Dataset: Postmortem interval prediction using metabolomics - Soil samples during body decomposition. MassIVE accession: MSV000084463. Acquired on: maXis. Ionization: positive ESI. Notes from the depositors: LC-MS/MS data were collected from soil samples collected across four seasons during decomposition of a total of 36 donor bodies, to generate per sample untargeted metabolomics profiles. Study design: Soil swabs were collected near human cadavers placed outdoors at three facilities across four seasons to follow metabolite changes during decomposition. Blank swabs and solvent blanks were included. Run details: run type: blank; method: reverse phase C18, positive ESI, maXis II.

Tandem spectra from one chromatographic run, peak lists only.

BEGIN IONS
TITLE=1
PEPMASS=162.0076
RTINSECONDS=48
105.0336 999
104.9972 322
END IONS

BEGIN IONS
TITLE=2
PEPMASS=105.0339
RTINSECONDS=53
105.0334 999
90.9818 142
END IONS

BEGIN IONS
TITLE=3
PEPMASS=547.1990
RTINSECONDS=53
337.1049 999
338.1078 172
233.0770 140
339.1140 59
115.9549 33
340.1349 25
166.9412 21
399.1124 21
372.4518 21
END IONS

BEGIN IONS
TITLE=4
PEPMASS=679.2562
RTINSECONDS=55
365.1324 999
337.1041 866
366.1378 400
338.1098 127
367.1392 67
339.0884 30
337.1855 24
340.8454 23
364.7694 22
366.0610 22
END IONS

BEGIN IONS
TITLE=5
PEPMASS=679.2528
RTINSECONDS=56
365.1319 999
337.1041 661
366.1379 250
338.1060 133
365.0586 88
339.1148 38
367.1346 37
366.0850 34
364.9817 25
333.7187 23
END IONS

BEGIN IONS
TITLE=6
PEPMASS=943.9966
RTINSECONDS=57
944.0028 999
901.9572 35
585.2655 32
480.4705 32
404.4604 31
454.9075 31
378.8519 30
160.9930 29
940.9901 28
902.0180 27
END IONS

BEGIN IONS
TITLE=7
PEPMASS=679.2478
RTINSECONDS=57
365.1373 999
337.1017 671
366.1377 278
338.1131 141
365.0471 89
367.1074 33
366.0201 30
366.0640 26
533.7863 23
END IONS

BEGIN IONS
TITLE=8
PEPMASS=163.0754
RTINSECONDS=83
105.0345 999
END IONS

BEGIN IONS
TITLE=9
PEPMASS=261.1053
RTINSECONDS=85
261.1053 999
172.0157 108
84.9533 106
139.1115 92
218.0402 86
215.0452 80
END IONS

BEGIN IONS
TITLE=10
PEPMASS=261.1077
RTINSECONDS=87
245.8770 999
END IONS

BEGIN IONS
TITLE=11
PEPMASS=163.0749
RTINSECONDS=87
163.0724 999
105.0343 224
139.9492 98
139.9756 60
106.0311 56
END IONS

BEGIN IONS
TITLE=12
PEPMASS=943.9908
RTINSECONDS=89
943.9897 999
362.9301 70
335.1805 60
790.0041 53
664.3676 51
633.2856 50
509.8629 47
566.9554 46
881.9972 46
790.9987 40
END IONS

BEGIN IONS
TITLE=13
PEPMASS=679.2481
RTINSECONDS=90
365.1311 999
337.1022 593
366.1399 202
338.1092 132
337.0197 86
367.1184 31
365.0066 25
583.0638 23
339.0977 21
364.9423 21
END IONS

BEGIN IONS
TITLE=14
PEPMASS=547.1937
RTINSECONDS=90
337.1039 999
338.1042 236
233.0756 118
337.0422 95
234.0885 67
338.0576 48
406.9586 26
261.0579 25
351.0815 25
249.0812 24
END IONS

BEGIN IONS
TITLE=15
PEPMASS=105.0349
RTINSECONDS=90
105.0331 999
104.9995 137
105.0573 137
END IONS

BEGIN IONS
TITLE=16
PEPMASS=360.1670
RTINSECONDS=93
163.0753 999
105.0355 166
164.0865 151
337.9149 88
339.2205 65
234.9550 52
165.0822 47
335.8999 47
343.1707 42
END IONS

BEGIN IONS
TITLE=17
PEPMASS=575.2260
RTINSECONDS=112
365.1309 999
337.1035 922
261.1029 547
366.1436 202
359.2564 101
337.0243 97
555.2222 94
243.0847 91
244.0850 84
367.1422 75
END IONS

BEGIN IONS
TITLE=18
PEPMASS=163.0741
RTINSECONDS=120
163.0742 999
105.0108 207
END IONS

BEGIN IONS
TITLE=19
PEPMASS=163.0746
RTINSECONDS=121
163.0729 999
105.0334 233
105.0170 90
139.9679 84
END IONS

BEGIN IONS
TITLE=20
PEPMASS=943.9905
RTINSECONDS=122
943.9906 999
480.4735 90
941.5290 67
678.9020 63
127.0135 55
565.9304 54
636.3239 54
424.4623 51
545.9337 51
310.1193 47
END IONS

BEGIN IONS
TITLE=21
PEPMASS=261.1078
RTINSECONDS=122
109.0594 999
184.1783 899
245.2214 833
247.0607 583
END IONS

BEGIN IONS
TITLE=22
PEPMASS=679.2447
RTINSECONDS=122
365.1353 999
337.1028 513
366.1377 184
338.0986 130
367.1396 49
337.0208 39
233.0713 23
367.0879 22
END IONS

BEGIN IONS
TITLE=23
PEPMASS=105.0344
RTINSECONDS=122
105.0350 999
104.9950 160
END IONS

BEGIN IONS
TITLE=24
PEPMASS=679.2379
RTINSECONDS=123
365.1325 999
337.0999 467
366.1385 161
338.1093 67
367.1327 50
364.9993 20
END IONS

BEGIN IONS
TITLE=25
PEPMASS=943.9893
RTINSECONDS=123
943.9888 999
545.9643 62
657.9765 60
480.9879 51
416.7899 49
900.5076 48
677.9813 48
850.8818 44
901.9339 40
663.2203 37
END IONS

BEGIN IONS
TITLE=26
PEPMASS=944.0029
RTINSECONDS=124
943.9919 999
391.0561 102
390.0576 82
677.9691 82
629.9164 74
368.4385 72
397.8825 65
912.2542 65
272.9559 63
565.9091 60
END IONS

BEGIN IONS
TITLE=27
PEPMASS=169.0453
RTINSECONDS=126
107.0825 999
158.1375 603
93.0351 574
152.0765 524
124.0727 495
164.9812 485
END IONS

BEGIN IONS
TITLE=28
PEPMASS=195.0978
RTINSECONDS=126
139.0135 999
179.1047 357
137.9480 321
END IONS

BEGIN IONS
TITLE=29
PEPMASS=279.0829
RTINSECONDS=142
279.0836 999
124.0649 155
127.0778 129
263.2280 114
204.0400 100
156.0100 95
216.0326 95
261.1854 95
204.0112 88
105.0396 81
END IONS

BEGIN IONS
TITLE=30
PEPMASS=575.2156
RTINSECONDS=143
365.1342 999
337.0993 437
261.1092 204
366.1332 157
233.0693 99
338.1095 67
570.6079 64
262.1220 62
357.1902 58
312.8321 57
END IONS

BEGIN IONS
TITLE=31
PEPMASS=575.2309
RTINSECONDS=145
365.1340 999
337.1053 651
261.1083 432
301.0768 201
366.1532 171
337.0646 164
338.0922 150
367.1419 127
233.0760 112
365.0353 105
END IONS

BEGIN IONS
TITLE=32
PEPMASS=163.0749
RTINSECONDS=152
163.0713 999
105.0300 403
END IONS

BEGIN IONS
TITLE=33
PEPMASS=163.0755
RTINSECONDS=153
163.0775 999
105.0325 424
END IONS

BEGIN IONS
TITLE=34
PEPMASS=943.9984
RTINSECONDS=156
944.0022 999
663.4584 95
451.9219 89
594.2833 85
554.9717 76
401.9808 73
392.0708 69
432.9362 67
452.9754 66
540.2202 62
END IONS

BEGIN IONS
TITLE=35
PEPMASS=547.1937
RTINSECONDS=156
337.1027 999
338.1086 202
233.0804 180
339.1126 71
368.4417 43
109.0975 40
263.0741 37
333.1541 35
337.0099 35
338.0520 34
END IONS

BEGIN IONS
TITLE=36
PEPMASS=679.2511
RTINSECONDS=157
365.1346 999
337.1018 550
366.1392 155
338.0993 86
337.0262 27
339.1164 26
367.1506 21
END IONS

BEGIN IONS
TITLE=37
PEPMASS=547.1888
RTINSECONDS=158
337.1035 999
338.1106 170
233.0705 135
233.0253 42
337.0155 36
283.0260 25
234.0583 24
211.8860 22
336.9428 22
503.9717 20
END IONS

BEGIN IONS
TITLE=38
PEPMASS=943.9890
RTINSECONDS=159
943.9921 999
452.1689 61
630.2367 60
542.2520 58
516.7160 51
248.9175 50
259.0856 47
542.9647 45
480.4595 44
381.2370 43
END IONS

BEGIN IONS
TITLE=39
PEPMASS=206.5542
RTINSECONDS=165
105.0340 999
204.0502 141
197.0115 117
106.0344 113
105.1063 48
END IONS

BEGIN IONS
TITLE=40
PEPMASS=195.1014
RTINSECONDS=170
105.0302 999
150.0592 584
179.1149 467
118.9036 233
END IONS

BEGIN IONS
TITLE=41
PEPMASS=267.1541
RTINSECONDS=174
267.1577 999
215.0186 218
245.0646 116
249.0879 96
251.2076 84
243.0671 79
248.2059 61
259.0172 61
238.9965 60
249.1379 58
END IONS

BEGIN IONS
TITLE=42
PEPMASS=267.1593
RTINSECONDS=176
209.1107 999
251.1540 751
105.0241 480
249.1358 403
162.0992 395
244.0225 395
97.1034 380
211.0580 372
243.0443 318
265.2420 310
END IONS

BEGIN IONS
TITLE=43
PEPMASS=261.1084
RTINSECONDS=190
219.0520 999
235.0799 754
244.1002 736
128.0975 316
164.9935 316
END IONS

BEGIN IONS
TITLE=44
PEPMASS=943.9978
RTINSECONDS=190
424.9816 999
399.0034 768
646.2098 707
616.3185 682
565.9642 670
168.9850 573
259.9166 561
262.8347 548
337.0452 451
940.9918 451
END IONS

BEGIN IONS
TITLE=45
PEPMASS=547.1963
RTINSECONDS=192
337.1023 999
338.0980 205
233.0755 113
337.0220 56
233.0456 42
314.9731 30
339.1127 27
149.0569 27
END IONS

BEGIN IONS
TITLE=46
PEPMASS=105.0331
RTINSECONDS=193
105.0344 999
105.0713 172
END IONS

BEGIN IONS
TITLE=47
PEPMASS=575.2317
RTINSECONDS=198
365.1348 999
337.1039 262
366.1414 243
365.0925 193
261.1134 190
365.0369 91
233.0719 65
339.1022 58
261.0850 52
243.0977 43
END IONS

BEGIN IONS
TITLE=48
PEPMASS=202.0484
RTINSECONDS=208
202.0494 999
183.0308 169
141.0620 166
116.0063 155
185.1266 155
193.0789 133
149.0788 108
190.9662 105
183.1400 102
197.0670 39
END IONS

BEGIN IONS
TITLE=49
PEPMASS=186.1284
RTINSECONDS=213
163.1155 999
186.1284 742
181.1248 477
164.1102 394
127.0942 209
167.1446 179
181.9449 146
145.1040 134
167.0705 125
167.9994 122
END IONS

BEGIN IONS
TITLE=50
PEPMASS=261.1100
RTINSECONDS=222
214.1900 999
END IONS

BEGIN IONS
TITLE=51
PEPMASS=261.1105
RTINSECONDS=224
261.1122 999
215.0213 162
END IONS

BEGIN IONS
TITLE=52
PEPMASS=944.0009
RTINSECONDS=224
943.9963 999
486.8198 81
337.0852 76
635.2354 76
651.6705 65
368.4497 61
231.9104 56
338.2085 54
746.2339 50
899.2422 50
END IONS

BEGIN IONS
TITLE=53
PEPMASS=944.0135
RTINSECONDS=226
902.0228 999
337.1064 972
689.1356 944
688.0797 753
438.1548 684
330.1262 657
769.9752 616
941.2795 616
789.9717 561
654.8802 547
END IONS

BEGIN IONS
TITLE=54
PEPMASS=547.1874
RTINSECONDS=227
337.1041 999
233.0784 189
338.1071 163
337.0497 79
338.0719 49
337.0024 46
339.0977 44
234.0829 39
338.0388 38
95.0140 29
END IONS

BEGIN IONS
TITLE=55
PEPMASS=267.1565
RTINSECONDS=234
267.1532 999
84.9658 313
95.0892 280
251.1976 256
233.0710 235
243.1165 223
255.0639 207
212.9207 195
224.9953 183
105.0352 154
END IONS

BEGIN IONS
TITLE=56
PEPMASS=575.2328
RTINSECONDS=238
365.1320 999
337.1046 361
365.0958 251
261.1064 232
366.1320 138
233.0829 85
233.0612 83
262.1117 78
339.1216 72
542.1609 54
END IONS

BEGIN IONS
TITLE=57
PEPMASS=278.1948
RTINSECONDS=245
233.1250 999
191.0877 515
205.0876 412
91.0503 335
92.0568 323
234.1393 318
178.0766 275
117.0757 252
218.1092 246
203.0862 229
END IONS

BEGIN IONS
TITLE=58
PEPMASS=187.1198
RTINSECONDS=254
187.1203 999
144.9894 210
181.0177 175
126.0978 147
163.1141 144
146.9639 106
155.0437 46
END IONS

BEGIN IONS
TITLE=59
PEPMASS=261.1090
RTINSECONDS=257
227.1617 999
END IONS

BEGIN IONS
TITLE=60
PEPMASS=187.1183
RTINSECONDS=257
187.1217 999
151.1144 177
162.0083 121
163.1070 114
144.9306 91
168.0916 68
END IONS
